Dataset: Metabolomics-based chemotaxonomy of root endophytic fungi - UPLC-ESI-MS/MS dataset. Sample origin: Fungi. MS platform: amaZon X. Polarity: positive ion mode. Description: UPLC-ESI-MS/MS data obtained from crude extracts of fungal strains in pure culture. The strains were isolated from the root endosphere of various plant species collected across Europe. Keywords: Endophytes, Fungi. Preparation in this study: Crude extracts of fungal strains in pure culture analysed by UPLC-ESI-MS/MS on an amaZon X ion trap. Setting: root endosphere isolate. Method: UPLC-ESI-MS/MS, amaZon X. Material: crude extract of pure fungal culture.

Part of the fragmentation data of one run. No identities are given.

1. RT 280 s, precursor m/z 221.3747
111.060,"32.1"; 121.895,"4.8"
131.085,"4.2"; 133.138,"4.7"
137.053,"6.5"; 144.990,"6.3"
150.991,"12.5"; 159.062,"29.0"
163.112,"7.0"; 179.022,"5.0"
191.053,"5.5"; 193.082,"30.4"
200.906,"35.0"; 201.174,"11.1"
201.866,"3.8"; 202.220,"4.0"
202.976,"100.0"; 204.073,"21.5"

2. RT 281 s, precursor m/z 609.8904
177.074,"3.2"; 265.050,"2.8"
334.084,"2.8"; 503.178,"3.2"
527.964,"9.7"; 528.970,"5.4"
535.936,"3.9"; 561.943,"10.1"
562.972,"6.1"; 563.953,"5.0"
564.958,"3.8"; 565.971,"2.7"
571.943,"7.4"; 573.046,"3.4"
589.930,"26.0"; 591.199,"100.0"
592.192,"29.7"; 593.217,"12.0"

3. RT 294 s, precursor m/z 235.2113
147.104,"6.8"; 151.031,"4.3"
157.068,"3.3"; 159.058,"4.0"
169.952,"2.2"; 174.147,"2.4"
175.131,"6.4"; 176.080,"2.9"
179.039,"2.3"; 185.057,"2.5"
189.089,"12.7"; 191.002,"100.0"
193.115,"2.1"; 202.952,"3.8"
207.079,"2.9"; 217.037,"20.2"

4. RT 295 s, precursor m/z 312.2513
117.103,"15.3"; 143.103,"13.3"
145.034,"100.0"; 162.000,"24.7"
176.057,"15.6"; 176.951,"55.0"
188.005,"27.5"; 192.061,"13.5"
207.123,"10.4"; 218.038,"21.4"
255.907,"15.4"; 262.875,"8.0"
267.140,"15.4"; 267.998,"9.2"
276.986,"7.7"; 293.156,"15.4"
294.078,"10.1"; 295.173,"11.2"

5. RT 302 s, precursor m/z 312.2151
144.956,"73.7"; 161.065,"32.1"
194.084,"25.0"; 197.994,"44.0"
209.055,"25.1"; 235.205,"26.4"
239.080,"28.2"; 253.014,"38.8"
256.042,"72.6"; 266.242,"31.2"
267.156,"46.4"; 269.013,"24.8"
283.106,"24.8"; 287.921,"26.3"
289.029,"26.8"; 293.138,"100.0"
294.004,"71.5"; 294.948,"26.9"

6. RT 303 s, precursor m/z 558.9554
218.990,"4.5"; 260.975,"3.2"
320.121,"14.2"; 321.046,"5.7"
338.999,"16.6"; 349.003,"22.7"
349.978,"4.0"; 360.114,"57.2"
361.178,"13.3"; 365.031,"16.3"
366.925,"7.9"; 497.028,"6.7"
498.980,"100.0"; 499.970,"20.3"
514.941,"4.0"; 540.017,"3.7"
540.908,"42.1"; 542.004,"11.6"

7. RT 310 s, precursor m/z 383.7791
189.170,"4.6"; 221.000,"2.4"
227.095,"23.0"; 243.148,"2.3"
289.065,"2.6"; 311.124,"18.1"
329.182,"57.6"; 330.139,"18.8"
339.014,"2.4"; 346.111,"2.8"
347.151,"100.0"; 348.153,"25.9"
349.064,"3.8"; 364.194,"5.2"
365.148,"67.6"; 366.114,"7.6"
366.275,"2.5"; 367.081,"26.4"

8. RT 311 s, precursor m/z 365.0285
145.074,"6.0"; 189.094,"15.0"
205.110,"6.2"; 221.048,"5.8"
281.004,"5.5"; 287.167,"5.3"
293.112,"7.4"; 309.050,"7.5"
311.079,"9.0"; 327.091,"23.2"
327.281,"9.6"; 328.223,"9.6"
329.173,"72.1"; 330.159,"14.7"
345.129,"79.9"; 346.105,"22.2"
347.126,"100.0"; 348.161,"17.1"

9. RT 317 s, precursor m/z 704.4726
493.066,"4.2"; 495.032,"3.0"
510.969,"2.5"; 513.040,"12.8"
514.033,"4.4"; 529.022,"98.7"
529.994,"33.7"; 531.042,"100.0"
532.017,"26.2"; 532.985,"6.2"

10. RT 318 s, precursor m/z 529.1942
190.999,"3.1"; 207.026,"5.7"
219.025,"6.9"; 294.914,"8.7"
310.975,"31.8"; 322.946,"100.0"
323.940,"21.6"; 454.944,"4.2"
469.978,"5.7"; 470.921,"3.5"
484.993,"22.8"; 485.908,"5.4"
486.952,"7.8"; 492.995,"2.9"
493.954,"5.2"; 511.020,"13.2"
511.973,"8.7"; 512.991,"6.4"

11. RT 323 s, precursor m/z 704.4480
493.006,"5.9"; 511.047,"4.5"
512.935,"3.6"; 513.113,"5.8"
514.015,"6.0"; 529.015,"87.5"
530.046,"35.2"; 531.008,"100.0"
532.018,"27.5"; 532.984,"3.6"

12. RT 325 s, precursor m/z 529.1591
295.007,"6.6"; 310.929,"19.2"
322.941,"100.0"; 323.934,"20.4"
324.930,"9.0"; 414.964,"5.2"
440.970,"5.1"; 471.808,"5.6"
472.997,"5.5"; 482.940,"5.5"
484.999,"17.6"; 486.011,"8.6"
486.956,"7.4"; 494.074,"7.2"
509.953,"10.6"; 510.975,"31.4"
511.918,"6.9"; 513.019,"17.3"

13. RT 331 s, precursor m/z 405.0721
247.114,"100.0"; 248.076,"13.0"
249.055,"4.6"; 251.125,"14.6"
263.046,"2.6"; 265.134,"33.5"
266.092,"3.8"; 341.048,"2.3"
357.150,"3.9"; 359.157,"21.2"
385.085,"4.2"; 386.172,"2.0"
387.120,"43.8"; 388.133,"10.2"

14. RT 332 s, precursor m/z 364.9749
123.045,"3.7"; 145.101,"5.3"
187.107,"6.4"; 189.122,"6.9"
191.065,"7.5"; 201.144,"5.0"
259.122,"3.1"; 271.141,"3.1"
277.108,"3.1"; 293.122,"8.6"
311.145,"19.6"; 312.148,"3.7"
327.126,"10.5"; 329.165,"73.3"
330.226,"13.1"; 345.125,"18.8"
347.133,"100.0"; 348.137,"14.4"

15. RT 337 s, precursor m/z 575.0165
311.007,"2.4"; 485.061,"14.7"
486.018,"6.8"; 486.186,"4.1"
513.010,"59.6"; 514.007,"29.3"
530.995,"100.0"; 532.000,"27.3"
545.870,"5.7"; 556.909,"4.0"

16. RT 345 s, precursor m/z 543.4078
463.024,"34.2"; 464.057,"12.5"
465.016,"5.4"; 481.062,"6.0"
490.067,"3.5"; 507.013,"6.6"
507.998,"4.5"; 525.002,"100.0"
525.977,"29.2"; 526.964,"5.6"

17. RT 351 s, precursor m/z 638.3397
478.011,"5.2"; 479.001,"4.4"
503.954,"7.5"; 505.071,"5.6"
507.021,"4.5"; 523.035,"3.5"
539.977,"9.7"; 558.000,"21.9"
558.944,"15.7"; 559.988,"3.3"
577.016,"3.4"; 584.964,"3.4"
601.975,"16.1"; 602.923,"8.7"
619.035,"5.5"; 619.965,"100.0"
620.964,"33.0"; 621.934,"4.2"

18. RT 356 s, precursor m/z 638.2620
478.019,"5.4"; 479.016,"3.6"
504.037,"6.8"; 505.102,"3.2"
506.928,"4.1"; 522.999,"4.4"
539.997,"6.7"; 557.983,"17.6"
559.004,"16.6"; 559.952,"6.1"
585.008,"5.1"; 600.993,"3.6"
601.986,"21.4"; 602.949,"7.3"
619.127,"5.8"; 619.952,"100.0"
620.960,"34.6"; 621.955,"8.0"

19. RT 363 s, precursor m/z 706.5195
343.093,"5.3"; 380.289,"8.8"
387.138,"4.1"; 398.289,"42.2"
399.294,"7.4"; 529.013,"29.2"
530.022,"23.0"; 531.035,"27.6"
532.000,"26.1"; 532.965,"4.8"
558.265,"10.1"; 560.310,"100.0"
561.313,"36.0"; 562.270,"5.4"
687.000,"4.8"; 687.930,"3.8"
688.954,"3.7"; 704.323,"32.1"

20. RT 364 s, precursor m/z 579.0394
219.036,"4.4"; 299.015,"20.1"
323.004,"12.3"; 325.016,"5.7"
338.933,"5.0"; 496.999,"21.1"
497.938,"6.9"; 499.008,"6.7"
500.986,"10.7"; 514.968,"19.1"
516.036,"12.0"; 524.965,"15.3"
525.956,"6.3"; 542.982,"26.8"
543.971,"7.1"; 560.963,"100.0"
561.975,"32.1"; 562.954,"6.5"

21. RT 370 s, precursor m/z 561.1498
314.005,"5.7"; 324.947,"53.8"
325.914,"6.6"; 452.995,"21.4"
471.021,"14.1"; 480.990,"9.5"
482.060,"6.8"; 496.938,"29.1"
498.083,"9.4"; 499.049,"27.0"
500.943,"6.0"; 502.000,"8.7"
514.996,"36.6"; 516.052,"14.4"
517.085,"10.6"; 524.982,"8.0"
542.977,"100.0"; 543.986,"23.4"

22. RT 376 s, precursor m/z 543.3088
278.976,"9.4"; 324.978,"100.0"
325.954,"14.4"; 326.965,"2.4"
469.011,"4.9"; 481.030,"4.2"
497.004,"10.1"; 499.025,"14.9"
500.001,"2.9"; 506.939,"2.9"
515.007,"7.6"; 524.988,"25.2"
525.993,"8.1"

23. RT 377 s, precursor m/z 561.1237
298.995,"9.8"; 324.949,"42.8"
325.959,"13.1"; 452.997,"12.0"
471.024,"14.9"; 481.024,"11.5"
497.011,"32.3"; 497.981,"8.1"
499.027,"29.7"; 515.000,"52.5"
515.999,"19.4"; 516.987,"11.4"
524.977,"25.2"; 526.004,"8.1"
526.982,"7.7"; 542.022,"11.1"
542.977,"100.0"; 543.994,"29.2"

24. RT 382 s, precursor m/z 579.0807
444.992,"3.3"; 471.052,"12.1"
472.016,"3.7"; 473.057,"7.5"
487.042,"8.0"; 488.004,"5.2"
499.021,"4.1"; 505.056,"3.3"
514.985,"8.6"; 515.991,"2.9"
516.976,"6.3"; 524.993,"2.8"
532.978,"100.0"; 533.969,"29.3"
534.989,"4.5"; 543.032,"3.8"
560.980,"15.3"; 561.944,"4.1"

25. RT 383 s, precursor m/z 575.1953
511.021,"11.6"; 512.050,"11.0"
513.033,"14.8"; 514.077,"3.5"
517.000,"7.9"; 528.992,"28.6"
529.974,"11.1"; 530.986,"5.6"
538.025,"4.6"; 538.958,"4.6"
545.967,"3.1"; 547.001,"37.2"
547.963,"10.6"; 555.028,"44.5"
556.015,"47.6"; 556.948,"100.0"
557.956,"31.1"; 558.930,"3.3"

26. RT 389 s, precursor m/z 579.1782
299.026,"14.9"; 471.013,"25.0"
472.083,"11.7"; 473.063,"13.7"
487.028,"10.1"; 499.041,"16.1"
515.064,"14.4"; 517.042,"33.8"
524.995,"10.8"; 532.998,"100.0"
533.962,"34.7"; 534.979,"15.3"
542.966,"19.4"; 558.976,"11.4"
560.000,"43.6"; 560.936,"71.9"
561.984,"22.9"; 562.926,"11.5"

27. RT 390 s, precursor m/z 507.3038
447.003,"3.1"; 463.034,"100.0"
464.022,"26.0"; 465.008,"6.8"
489.017,"20.7"; 490.054,"4.1"
490.990,"7.5"

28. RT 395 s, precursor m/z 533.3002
285.001,"52.7"; 285.987,"10.4"
312.983,"6.4"; 324.917,"6.2"
453.048,"58.6"; 454.055,"14.2"
469.056,"9.3"; 470.999,"38.3"
472.059,"17.7"; 487.025,"16.0"
488.010,"5.6"; 489.053,"40.4"
490.001,"10.5"; 496.991,"100.0"
497.979,"22.7"; 514.970,"88.0"
515.993,"19.1"; 516.996,"8.3"

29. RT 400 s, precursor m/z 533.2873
284.979,"38.5"; 285.983,"9.1"
453.033,"48.3"; 454.041,"17.7"
469.007,"7.3"; 471.063,"51.0"
472.007,"8.6"; 486.996,"17.6"
488.008,"6.0"; 489.019,"42.3"
490.044,"11.1"; 496.977,"80.6"
498.037,"24.9"; 499.096,"5.8"
514.015,"7.8"; 514.985,"100.0"
515.997,"30.2"; 517.004,"5.3"

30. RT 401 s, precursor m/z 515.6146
441.053,"4.6"; 445.072,"2.7"
451.058,"2.3"; 453.076,"7.4"
455.062,"8.8"; 467.019,"6.3"
468.014,"9.4"; 469.070,"11.7"
470.063,"2.9"; 471.024,"26.3"
473.076,"4.4"; 479.031,"2.4"
481.012,"20.5"; 487.063,"2.3"
489.009,"6.3"; 496.989,"6.0"
499.011,"100.0"; 500.018,"2.9"

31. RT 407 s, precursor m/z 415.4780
171.136,"2.4"; 189.118,"2.8"
199.123,"9.4"; 217.023,"3.5"
238.122,"8.6"; 274.093,"2.0"
302.104,"100.0"; 303.146,"12.8"
304.109,"2.6"; 312.118,"65.3"
313.099,"16.3"; 330.118,"8.3"
331.135,"2.9"; 358.143,"5.3"
397.208,"2.6"

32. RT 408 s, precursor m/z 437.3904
211.029,"6.0"; 380.094,"6.8"
381.099,"2.6"; 393.241,"2.2"
401.115,"100.0"; 402.141,"18.5"
403.161,"6.0"; 409.163,"11.2"
410.179,"2.3"; 419.112,"14.2"
420.174,"3.6"; 426.459,"2.4"

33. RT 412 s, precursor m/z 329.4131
109.099,"6.9"; 133.117,"7.8"
145.086,"7.2"; 147.128,"12.0"
185.176,"8.0"; 187.119,"22.6"
189.118,"12.9"; 201.076,"9.6"
220.996,"6.2"; 251.083,"9.9"
269.123,"9.4"; 273.076,"14.6"
283.092,"7.0"; 287.122,"7.8"
293.101,"52.9"; 294.124,"14.5"
311.145,"100.0"; 312.130,"18.1"

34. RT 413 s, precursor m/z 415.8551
134.078,"6.3"; 219.083,"12.7"
238.129,"6.8"; 302.133,"17.2"
303.138,"3.4"; 304.089,"100.0"
312.158,"10.4"; 313.099,"2.1"
314.114,"3.8"; 329.098,"2.4"
360.132,"3.8"; 399.151,"3.6"

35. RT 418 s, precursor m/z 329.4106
119.082,"6.5"; 145.084,"9.1"
147.104,"10.1"; 185.133,"5.0"
187.154,"13.5"; 189.116,"11.4"
237.025,"6.1"; 247.055,"9.0"
251.115,"6.6"; 255.096,"7.7"
265.122,"8.0"; 269.130,"5.1"
273.134,"16.6"; 275.112,"7.4"
293.162,"36.0"; 294.173,"7.2"
311.158,"100.0"; 312.154,"19.0"

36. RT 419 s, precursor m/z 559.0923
348.963,"2.0"; 471.067,"2.2"
496.990,"6.4"; 498.039,"2.3"
499.065,"2.1"; 512.968,"2.9"
513.975,"3.2"; 515.000,"10.6"
516.073,"2.7"; 516.985,"3.0"
530.987,"100.0"; 531.979,"27.1"
532.956,"5.0"; 540.982,"6.8"
541.988,"4.5"; 542.932,"5.8"

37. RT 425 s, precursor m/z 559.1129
322.996,"12.5"; 324.017,"2.9"
339.016,"3.2"; 469.076,"8.1"
497.050,"12.1"; 498.039,"4.2"
499.015,"4.5"; 513.013,"9.1"
515.065,"13.6"; 516.075,"3.9"
516.996,"4.7"; 530.994,"36.0"
531.986,"8.7"; 539.018,"10.8"
540.011,"14.7"; 540.982,"100.0"
542.008,"28.3"; 542.983,"8.4"

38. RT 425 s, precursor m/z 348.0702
185.044,"5.2"; 187.125,"3.5"
189.159,"3.4"; 201.147,"2.1"
203.116,"8.3"; 205.069,"2.2"
215.111,"2.1"; 221.111,"22.3"
251.140,"9.8"; 265.187,"3.0"
293.117,"5.5"; 295.139,"4.2"
311.148,"12.9"; 312.152,"3.3"
313.167,"7.8"; 329.138,"100.0"
330.151,"22.9"; 331.168,"13.4"

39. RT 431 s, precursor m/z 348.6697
177.112,"3.2"; 185.068,"7.1"
187.111,"4.1"; 189.120,"3.6"
203.072,"5.0"; 215.026,"3.0"
221.051,"25.0"; 251.120,"7.1"
252.131,"2.8"; 289.164,"4.4"
293.045,"4.7"; 295.158,"4.3"
311.139,"10.4"; 312.113,"2.6"
313.161,"4.9"; 329.146,"100.0"
330.143,"16.0"; 331.167,"16.6"

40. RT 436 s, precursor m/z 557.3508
306.998,"100.0"; 307.994,"18.4"
494.997,"2.4"; 512.972,"7.0"
515.036,"3.0"; 530.984,"4.2"
539.023,"2.9"; 540.967,"40.9"

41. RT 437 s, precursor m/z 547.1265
270.997,"5.4"; 272.999,"19.8"
466.993,"5.4"; 483.010,"5.5"
485.042,"64.9"; 486.027,"16.9"
501.037,"6.3"; 503.033,"21.1"
510.989,"7.5"; 512.032,"6.6"
516.975,"10.0"; 518.041,"6.5"
519.048,"7.0"; 527.031,"7.0"
527.984,"10.6"; 528.974,"100.0"
529.964,"23.7"; 530.977,"10.9"

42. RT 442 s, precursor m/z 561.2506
340.957,"29.5"; 342.032,"7.7"
489.040,"34.5"; 490.027,"9.7"
497.005,"31.1"; 498.062,"9.6"
499.040,"15.9"; 500.059,"7.6"
501.027,"26.2"; 515.030,"79.8"
516.003,"22.4"; 517.013,"36.5"
518.026,"10.5"; 525.005,"82.7"
525.991,"19.8"; 542.972,"100.0"
543.952,"28.8"; 544.938,"12.4"

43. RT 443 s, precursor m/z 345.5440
122.988,"5.0"; 145.057,"7.2"
147.136,"7.4"; 185.069,"5.3"
187.155,"6.8"; 201.117,"5.4"
217.111,"8.0"; 269.140,"6.9"
281.109,"14.4"; 287.128,"47.3"
287.989,"5.9"; 291.121,"12.0"
299.156,"14.2"; 309.116,"42.4"
310.126,"8.6"; 327.126,"100.0"
328.161,"17.7"; 329.124,"6.1"

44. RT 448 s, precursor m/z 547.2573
216.995,"9.6"; 245.061,"7.4"
271.078,"5.5"; 273.001,"22.0"
275.025,"100.0"; 276.014,"10.0"
459.023,"5.9"; 460.988,"11.1"
467.027,"8.2"; 468.985,"14.9"
469.980,"7.1"; 482.984,"8.7"
484.975,"11.7"; 497.999,"10.3"
501.037,"6.5"; 510.905,"12.8"
528.983,"38.1"; 529.986,"18.8"

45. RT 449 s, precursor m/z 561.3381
340.940,"11.5"; 489.020,"5.5"
497.000,"18.0"; 498.002,"4.2"
499.052,"13.1"; 500.064,"5.0"
501.021,"11.2"; 514.992,"27.7"
516.013,"10.6"; 517.026,"64.8"
518.030,"19.7"; 519.042,"6.8"
524.997,"24.0"; 526.037,"12.7"
530.991,"3.7"; 543.002,"100.0"
544.008,"35.2"; 544.968,"30.6"

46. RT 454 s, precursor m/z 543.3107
175.022,"18.6"; 202.979,"27.7"
204.022,"4.6"; 245.001,"100.0"
245.978,"10.2"; 296.982,"24.0"
297.976,"6.9"; 298.974,"88.9"
300.035,"11.6"; 324.933,"4.3"
469.014,"8.6"; 482.993,"4.7"
496.974,"7.0"; 515.018,"39.8"
515.964,"10.4"; 516.964,"4.4"
524.962,"37.0"; 525.950,"8.6"

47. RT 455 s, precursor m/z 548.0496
205.052,"27.9"; 273.011,"30.7"
275.017,"23.5"; 287.003,"27.0"
289.005,"11.4"; 313.058,"15.7"
314.955,"19.1"; 467.017,"12.0"
482.966,"17.7"; 484.044,"11.2"
485.018,"20.7"; 501.028,"46.9"
502.060,"10.8"; 511.031,"32.5"
519.007,"26.7"; 528.999,"100.0"
530.001,"36.8"; 531.058,"15.4"

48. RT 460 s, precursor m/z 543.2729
175.009,"16.1"; 202.979,"37.7"
244.995,"99.8"; 246.034,"10.2"
296.986,"27.8"; 297.973,"5.2"
298.984,"100.0"; 299.951,"10.0"
337.950,"3.2"; 469.005,"3.7"
496.970,"3.5"; 507.016,"4.8"
514.973,"36.0"; 515.965,"11.9"
523.953,"14.3"; 524.973,"34.6"
525.905,"5.9"; 526.925,"5.2"

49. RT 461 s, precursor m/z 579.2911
218.948,"23.7"; 219.988,"13.7"
258.972,"27.0"; 311.017,"11.7"
324.953,"14.2"; 354.940,"28.8"
470.999,"14.6"; 481.022,"26.9"
496.979,"100.0"; 498.019,"22.2"
499.019,"38.8"; 514.949,"16.7"
516.985,"13.7"; 525.000,"13.4"
533.032,"10.0"; 542.942,"35.7"
544.024,"17.0"; 560.931,"28.7"

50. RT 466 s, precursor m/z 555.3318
437.005,"16.1"; 437.990,"3.8"
441.039,"7.4"; 450.993,"11.4"
452.041,"3.9"; 468.003,"2.9"
468.984,"14.2"; 470.045,"5.6"
483.043,"16.5"; 484.010,"5.6"
510.974,"11.3"; 511.950,"4.7"
512.971,"8.1"; 513.924,"2.7"
526.995,"100.0"; 527.992,"25.8"
528.957,"10.4"; 539.969,"4.0"

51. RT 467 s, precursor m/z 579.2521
229.022,"23.6"; 258.925,"22.4"
286.925,"22.2"; 315.059,"20.0"
325.009,"21.9"; 497.117,"45.4"
498.096,"19.0"; 499.017,"52.8"
500.016,"21.8"; 500.925,"21.8"
515.004,"34.9"; 533.004,"72.9"
534.054,"36.7"; 543.007,"60.2"
543.974,"59.1"; 559.965,"66.9"
561.007,"100.0"; 561.889,"31.8"

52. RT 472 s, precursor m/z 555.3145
436.994,"11.3"; 438.027,"4.0"
450.998,"7.5"; 452.072,"4.6"
469.062,"12.9"; 470.050,"2.7"
483.034,"12.6"; 484.081,"3.5"
510.984,"9.8"; 511.203,"2.1"
512.033,"6.6"; 512.980,"6.0"
527.011,"100.0"; 527.996,"26.2"
528.953,"4.5"; 539.922,"5.8"

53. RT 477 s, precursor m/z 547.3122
273.026,"4.1"; 324.935,"3.6"
415.008,"14.8"; 442.964,"15.5"
444.069,"3.6"; 445.009,"11.8"
454.987,"4.0"; 457.028,"4.5"
459.009,"3.9"; 461.001,"100.0"
462.006,"23.4"; 462.933,"5.0"
473.002,"4.6"; 482.967,"11.0"
483.942,"3.4"; 500.969,"21.2"
501.936,"7.2"; 510.986,"4.6"

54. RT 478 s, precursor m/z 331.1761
187.108,"3.6"; 189.136,"13.6"
191.136,"10.6"; 203.073,"3.6"
211.099,"2.8"; 221.061,"3.0"
235.094,"2.6"; 247.107,"3.0"
251.088,"2.7"; 253.055,"5.0"
267.129,"2.8"; 273.202,"3.0"
277.146,"3.9"; 295.145,"41.2"
296.165,"9.5"; 311.118,"5.2"
313.162,"100.0"; 314.148,"21.8"

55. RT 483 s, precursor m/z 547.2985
272.984,"20.9"; 275.013,"38.3"
324.956,"35.2"; 457.075,"14.8"
461.044,"63.7"; 462.021,"20.5"
473.029,"14.6"; 479.049,"20.9"
482.994,"98.8"; 484.022,"27.6"
485.031,"15.8"; 486.008,"16.6"
500.988,"100.0"; 501.944,"26.4"
510.987,"41.0"; 511.969,"19.2"
529.034,"61.7"; 529.936,"19.3"

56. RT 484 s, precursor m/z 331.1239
147.133,"11.3"; 187.155,"14.7"
189.136,"14.0"; 201.178,"10.9"
221.074,"8.8"; 247.055,"11.5"
251.135,"9.3"; 255.126,"7.4"
269.126,"7.5"; 273.136,"16.6"
275.167,"6.5"; 283.165,"6.5"
293.169,"40.0"; 294.192,"10.9"
295.225,"6.8"; 311.145,"100.0"
312.146,"21.1"; 313.174,"24.2"

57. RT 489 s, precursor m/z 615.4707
203.194,"6.2"; 270.979,"11.5"
286.963,"30.2"; 288.027,"9.6"
329.112,"6.2"; 393.000,"8.2"
395.025,"11.2"; 409.046,"12.6"
411.056,"10.0"; 424.914,"8.6"
525.133,"8.2"; 579.114,"19.1"
580.105,"10.1"; 581.101,"24.1"
596.126,"16.0"; 597.130,"100.0"
598.056,"22.9"; 599.163,"54.7"

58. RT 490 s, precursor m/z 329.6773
119.120,"9.6"; 145.069,"12.0"
147.090,"13.2"; 187.107,"38.5"
188.137,"8.5"; 189.123,"20.5"
221.031,"13.8"; 233.127,"10.6"
251.090,"10.8"; 255.065,"11.3"
265.180,"8.1"; 269.140,"7.9"
273.132,"18.9"; 275.139,"14.2"
293.131,"54.7"; 294.124,"13.3"
311.139,"100.0"; 312.194,"19.7"

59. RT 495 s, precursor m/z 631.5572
273.036,"15.7"; 286.989,"54.4"
288.065,"14.1"; 301.105,"4.5"
341.125,"5.8"; 345.114,"4.6"
360.089,"4.9"; 409.006,"9.1"
555.172,"5.1"; 573.069,"19.4"
574.080,"5.9"; 577.132,"6.5"
595.108,"36.8"; 596.120,"10.6"
597.031,"4.7"; 613.088,"100.0"
614.091,"37.1"; 615.109,"10.8"

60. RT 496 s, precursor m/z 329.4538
145.123,"8.9"; 147.050,"13.0"
187.102,"31.7"; 189.153,"9.2"
201.106,"12.0"; 221.063,"10.7"
251.098,"16.3"; 255.093,"10.2"
265.125,"7.8"; 269.103,"8.5"
273.084,"20.5"; 275.163,"9.1"
283.171,"10.6"; 287.071,"7.6"
293.116,"42.4"; 294.133,"14.6"
311.157,"100.0"; 312.238,"16.0"
